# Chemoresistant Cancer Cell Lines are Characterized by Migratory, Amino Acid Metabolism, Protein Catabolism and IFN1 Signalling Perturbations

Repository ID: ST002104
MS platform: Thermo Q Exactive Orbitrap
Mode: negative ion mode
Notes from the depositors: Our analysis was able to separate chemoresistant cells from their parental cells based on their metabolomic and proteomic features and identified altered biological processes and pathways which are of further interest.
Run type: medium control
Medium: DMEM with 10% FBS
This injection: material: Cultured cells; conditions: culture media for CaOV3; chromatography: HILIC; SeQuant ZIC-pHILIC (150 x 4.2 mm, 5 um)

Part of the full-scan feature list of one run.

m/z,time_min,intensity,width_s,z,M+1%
88.040,14.65,4.9e5,11,-,-
294.885,14.65,4.6e5,5,-,-
208.921,14.65,4.5e5,37,-,-
304.873,14.65,4.5e5,5,-,-
100.982,14.65,3.5e5,7,-,-
556.776,14.67,1.1e6,15,-,-
382.840,14.67,8.0e5,12,-,-
614.735,14.67,6.8e5,18,-,-
358.837,14.67,6.1e5,12,-,-
407.813,14.67,6.0e5,5,-,-
448.794,14.67,5.1e5,11,-,-
287.894,14.67,4.9e5,24,-,-
487.805,14.67,4.7e5,14,-,-
429.881,14.67,4.0e5,6,-,-
564.789,14.68,2.6e6,23,-,-
450.812,14.68,1.9e6,22,-,-
452.809,14.68,1.7e6,18,1,28
508.772,14.68,1.7e6,16,-,-
411.820,14.68,8.0e5,19,-,-
282.874,14.68,6.7e5,21,-,-
328.859,14.68,5.5e5,15,-,-
435.822,14.68,4.8e5,15,-,-
388.815,14.68,4.1e5,11,-,-
465.768,14.68,4.0e5,17,-,-
460.794,14.68,4.0e5,12,-,-
477.849,14.68,3.7e5,9,-,-
448.870,14.68,3.4e5,7,-,-
558.774,14.70,8.6e5,28,-,-
430.815,14.70,5.2e5,12,-,-
319.876,14.70,5.0e5,18,-,-
434.861,14.70,4.8e5,9,-,-
284.871,14.70,4.6e5,15,-,-
459.827,14.70,3.8e5,12,-,-
393.860,14.70,3.7e5,18,-,-
381.841,14.72,9.0e5,7,-,-
387.816,14.72,8.5e5,18,-,-
440.799,14.72,7.7e5,13,-,-
348.843,14.72,7.2e5,29,-,-
469.779,14.72,7.0e5,22,-,-
414.815,14.72,7.0e5,20,-,-
408.812,14.72,5.2e5,7,-,-
435.857,14.72,4.9e5,22,-,-
342.869,14.72,4.8e5,6,-,-
437.790,14.72,4.8e5,11,-,-
606.780,14.72,3.9e5,16,-,-
441.797,14.73,7.8e5,7,-,-
493.781,14.73,5.5e5,20,-,-
498.759,14.73,5.4e5,15,-,-
402.833,14.73,3.9e5,8,-,-
96.962,14.73,2.9e5,11,-,-
510.768,14.75,1.8e6,17,-,-
692.659,14.75,7.9e5,15,-,-
680.708,14.75,6.6e5,26,-,-
383.809,14.75,5.3e5,10,-,-
181.929,14.75,5.0e5,25,-,-
389.783,14.75,4.5e5,13,-,-
116.951,14.75,3.6e5,16,-,-
411.790,14.75,3.4e5,6,-,-
624.745,14.76,8.7e5,24,-,-
416.796,14.76,7.5e5,15,-,-
636.696,14.76,7.0e5,17,-,-
512.767,14.76,6.3e5,23,-,-
393.791,14.76,5.6e5,9,-,-
474.755,14.76,5.5e5,7,-,-
499.757,14.76,4.5e5,12,-,-
140.939,14.76,3.3e5,18,-,-
421.773,14.78,7.2e5,13,-,-
447.771,14.78,4.7e5,5,-,-
162.967,14.78,4.2e5,4,-,-
179.064,14.78,4.2e5,11,-,-
132.915,14.78,4.1e5,12,-,-
304.873,14.78,4.0e5,6,-,-
459.860,14.78,3.6e5,5,-,-
414.784,14.78,3.3e5,7,-,-
445.775,14.79,7.0e5,16,-,-
566.730,14.79,6.4e5,15,-,-
626.685,14.79,6.1e5,14,-,-
628.683,14.79,4.5e5,11,-,-
720.699,14.79,4.3e5,6,-,-
690.661,14.79,4.0e5,6,-,-
542.730,14.79,3.4e5,6,-,-
423.770,14.81,6.6e5,13,-,-
564.712,14.81,5.4e5,16,-,-
413.787,14.81,5.1e5,6,-,-
359.806,14.81,4.6e5,10,-,-
527.738,14.81,4.2e5,10,-,-
476.752,14.81,3.7e5,11,-,-
740.664,14.81,3.4e5,7,-,-
506.754,14.82,7.5e5,18,-,-
392.793,14.82,6.8e5,13,-,-
451.751,14.82,6.2e5,12,-,-
592.627,14.82,5.3e5,10,-,-
444.775,14.82,3.5e5,6,-,-
94.913,14.82,3.4e5,8,-,-
646.648,14.84,7.2e5,16,-,-
539.687,14.84,5.0e5,7,-,-
632.624,14.84,5.0e5,9,-,-
439.800,14.84,5.0e5,16,-,-
582.675,14.84,4.7e5,8,-,-
428.745,14.84,4.1e5,5,-,-
